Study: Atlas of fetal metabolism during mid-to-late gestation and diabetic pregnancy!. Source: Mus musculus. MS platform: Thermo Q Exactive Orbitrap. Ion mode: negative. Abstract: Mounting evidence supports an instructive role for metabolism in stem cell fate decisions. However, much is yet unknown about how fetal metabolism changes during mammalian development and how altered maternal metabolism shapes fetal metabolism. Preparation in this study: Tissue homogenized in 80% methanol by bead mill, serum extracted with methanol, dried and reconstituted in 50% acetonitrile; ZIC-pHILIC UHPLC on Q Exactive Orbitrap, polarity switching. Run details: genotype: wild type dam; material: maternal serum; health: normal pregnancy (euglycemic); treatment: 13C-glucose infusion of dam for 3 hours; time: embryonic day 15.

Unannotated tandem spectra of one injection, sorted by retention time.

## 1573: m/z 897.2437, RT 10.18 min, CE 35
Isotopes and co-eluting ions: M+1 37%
strong (>30%): 225.0846 313.0647
medium (5-30%): 154.0471 269.0751
weak (<5%): 141.1221 207.0737 223.0686 225.0640 237.0479 291.0819 295.0450 537.2045 543.6372 565.4769

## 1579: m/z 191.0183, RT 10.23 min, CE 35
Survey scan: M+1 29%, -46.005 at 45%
strong (>30%): 85.0280 87.0072 111.0072
medium (5-30%): 88.0107 112.0110 129.0179 191.0194
weak (<5%): 55.0198 56.0362 57.0333 71.0124 107.0312 146.0181 157.9695

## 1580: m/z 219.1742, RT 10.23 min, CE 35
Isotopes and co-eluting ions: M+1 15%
strong (>30%): 219.1742
medium (5-30%): 96.9584 98.9543
weak (<5%): 98.9626

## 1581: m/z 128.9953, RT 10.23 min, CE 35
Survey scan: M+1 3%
strong (>30%): 58.9924 68.9942 128.9952
medium (5-30%): 85.0278
weak (<5%): 85.0643

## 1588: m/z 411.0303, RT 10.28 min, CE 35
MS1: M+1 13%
strong (>30%): 96.9586 157.0970 159.1126 201.0874 267.0466 273.0728 291.0820 313.0510
medium (5-30%): 88.0388 149.8877 154.0467 203.1031 225.0852 295.0407

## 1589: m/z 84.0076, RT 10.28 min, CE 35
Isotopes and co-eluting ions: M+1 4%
strong (>30%): 50.7625 55.3419 59.0215 71.9381

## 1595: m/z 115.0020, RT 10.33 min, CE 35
strong (>30%): 71.0123
medium (5-30%): 68.9945 71.0488 115.0021
weak (<5%): 59.0126 72.9674

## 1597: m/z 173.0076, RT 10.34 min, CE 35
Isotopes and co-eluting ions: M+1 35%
strong (>30%): 85.0279
medium (5-30%): 86.0313 111.0073 129.0177
weak (<5%): 85.0075 85.0514 112.0107 130.0212

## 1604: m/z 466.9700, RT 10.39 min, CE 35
strong (>30%): 96.9583 174.9357 251.0135 369.0049
medium (5-30%): 83.9270 114.9497 125.9487 151.1185 167.1911 225.0354 248.9629 281.0241 290.1802 295.0046

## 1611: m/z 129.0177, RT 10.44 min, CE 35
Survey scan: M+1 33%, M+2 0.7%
strong (>30%): 85.0279
medium (5-30%): 58.9924 68.9942 86.0313 129.0173
weak (<5%): 85.0064

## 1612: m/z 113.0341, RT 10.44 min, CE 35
strong (>30%): 68.9942
medium (5-30%): 53.0268 85.0279 113.0340

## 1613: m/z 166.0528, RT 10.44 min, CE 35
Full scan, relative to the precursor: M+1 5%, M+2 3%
strong (>30%): 79.9558 166.0528
medium (5-30%): 68.9942
weak (<5%): 78.9574 80.9637 94.9791 121.0271 122.0313 136.0518

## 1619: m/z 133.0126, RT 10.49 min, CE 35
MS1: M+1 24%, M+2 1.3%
strong (>30%): 71.0123 115.0021 133.0125
medium (5-30%): 72.9915 89.0228 116.0054
weak (<5%): 72.0155 87.0073 88.0380 114.9716 115.0366

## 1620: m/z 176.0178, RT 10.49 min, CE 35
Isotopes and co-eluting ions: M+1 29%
strong (>30%): 87.0347 88.0380 96.9585
medium (5-30%): 86.0313 113.0138 114.0173 131.0248 132.0278
weak (<5%): 78.9573 85.0278 87.0143 87.0570 157.9250 158.9218

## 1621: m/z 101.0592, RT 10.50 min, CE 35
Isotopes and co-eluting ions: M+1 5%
strong (>30%): 56.9943 60.9916 101.0592
weak (<5%): 71.0122 73.0277 99.0411

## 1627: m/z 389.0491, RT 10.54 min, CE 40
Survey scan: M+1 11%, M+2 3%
strong (>30%): 96.9585
weak (<5%): 96.9311 96.9822 157.0967 159.1123

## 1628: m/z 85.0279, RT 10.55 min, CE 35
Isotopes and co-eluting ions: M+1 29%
strong (>30%): 85.0280
medium (5-30%): 74.2862 74.5002 77.9142

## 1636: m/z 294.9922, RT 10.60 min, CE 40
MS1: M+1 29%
strong (>30%): 111.0072
medium (5-30%): 112.0105 154.9970 174.9358
weak (<5%): 85.0277 96.9583 98.9539 110.9772 129.0176 136.9865 138.9858 155.0140 156.9256 199.0040

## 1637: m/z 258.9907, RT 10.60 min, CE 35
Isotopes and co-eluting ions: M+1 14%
strong (>30%): 179.0334
medium (5-30%): 135.0434
weak (<5%): 78.9578 96.9586 192.1609 241.1749 258.9907

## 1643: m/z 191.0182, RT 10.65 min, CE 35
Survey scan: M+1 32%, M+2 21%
strong (>30%): 85.0279 87.0072 111.0072
medium (5-30%): 88.0106 112.0105 129.0177 191.0182
weak (<5%): 57.0331 86.0313 110.9765 111.0411 130.9969

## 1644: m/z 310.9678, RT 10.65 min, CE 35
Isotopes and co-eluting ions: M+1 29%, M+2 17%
strong (>30%): 111.0072 191.0183
medium (5-30%): 85.0279 87.0072 129.0179 173.0076
weak (<5%): 57.0330 96.9583 110.9769 111.0416 130.9970

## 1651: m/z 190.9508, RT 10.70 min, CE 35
strong (>30%): 85.0279 87.0072 111.0072
medium (5-30%): 129.0177
weak (<5%): 57.0331 67.0173 110.9792 111.0396 173.0079

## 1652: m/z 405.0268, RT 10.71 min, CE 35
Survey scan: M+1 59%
strong (>30%): 111.0072 191.0182
medium (5-30%): 85.0279 87.0072 96.9583 129.0178 173.0077
weak (<5%): 100.8548 110.9777 111.0401 111.8973

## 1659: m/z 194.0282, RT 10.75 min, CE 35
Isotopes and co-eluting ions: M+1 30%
strong (>30%): 96.9585 113.0139 114.0173
medium (5-30%): 87.0347 88.0106 88.0380 89.0139 90.0174 194.0284
weak (<5%): 59.0398 86.0314 112.0107 115.0207 132.0278

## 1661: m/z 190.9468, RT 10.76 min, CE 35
strong (>30%): 87.0072 111.0072
medium (5-30%): 85.0279 129.0176
weak (<5%): 57.0331 111.0375

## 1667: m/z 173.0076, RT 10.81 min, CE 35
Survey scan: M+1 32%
strong (>30%): 85.0279 111.0072
medium (5-30%): 86.0312 112.0106 129.0177 154.9460
weak (<5%): 57.0330 67.0172 85.0053 85.0480 111.0378 130.0210 154.9586

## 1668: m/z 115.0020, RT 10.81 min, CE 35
strong (>30%): 71.0123
medium (5-30%): 68.9944 71.0488 115.0018

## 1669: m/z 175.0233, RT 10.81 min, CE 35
strong (>30%): 78.9575 86.0313 87.0348 112.0105 113.0140 156.9254 157.0128
medium (5-30%): 69.0331 87.0437 88.0378 94.9790 113.0221 114.0174 131.0246

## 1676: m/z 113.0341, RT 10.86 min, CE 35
strong (>30%): 68.9942
medium (5-30%): 69.0240 85.0277 105.0277 113.0338

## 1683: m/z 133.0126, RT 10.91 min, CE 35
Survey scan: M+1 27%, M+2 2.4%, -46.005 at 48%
strong (>30%): 71.0123 115.0021 133.0126
medium (5-30%): 72.9917 89.0230 116.0055
weak (<5%): 72.0157 73.0281 80.9632 114.9699 115.0380 126.8736
